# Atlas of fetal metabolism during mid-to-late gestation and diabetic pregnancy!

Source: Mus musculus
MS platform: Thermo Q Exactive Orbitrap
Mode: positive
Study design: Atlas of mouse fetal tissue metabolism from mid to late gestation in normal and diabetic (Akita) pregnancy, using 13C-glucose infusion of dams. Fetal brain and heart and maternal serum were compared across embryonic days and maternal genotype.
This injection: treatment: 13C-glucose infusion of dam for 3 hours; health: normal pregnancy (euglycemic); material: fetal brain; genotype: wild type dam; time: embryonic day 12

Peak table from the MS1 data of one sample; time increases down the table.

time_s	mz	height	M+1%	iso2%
976	180.903	4.4e3	-	-
980	297.959	3.1e4	-	-
980	403.936	9.4e3	-	-
980	269.003	9.3e3	-	-
980	223.985	8.8e3	-	-
980	277.956	8.7e3	-	-
980	260.997	7.7e3	-	-
980	450.009	7.1e3	-	-
980	256.982	7.0e3	-	-
980	140.021	6.4e3	-	-
980	179.010	5.9e3	-	-
980	311.943	5.5e3	-	-
980	110.071	5.2e3	-	-
983	216.195	5.8e3	-	-
983	352.970	4.9e3	-	-
983	217.081	4.5e3	-	-
987	247.982	1.3e4	-	-
987	270.180	5.7e3	-	-
987	226.107	5.2e3	-	-
990	212.128	5.0e4	-	-
990	290.033	1.5e4	-	-
990	203.993	8.0e3	-	-
990	300.193	5.7e3	-	-
990	321.911	5.3e3	-	-
990	208.154	5.1e3	-	-
990	276.092	4.5e3	-	-
990	161.092	4.5e3	-	-
990	419.913	4.2e3	-	-
994	197.016	7.1e4	-	-
994	122.006	5.3e4	-	-
994	212.011	3.3e4	-	-
994	198.000	3.2e4	-	-
994	233.967	1.3e4	-	-
994	452.879	5.9e3	-	-
994	437.897	5.7e3	-	-
994	139.075	4.7e3	-	-
994	276.053	4.3e3	-	-
997	212.058	3.9e4	-	-
997	346.980	1.8e4	-	-
997	378.899	1.1e4	-	-
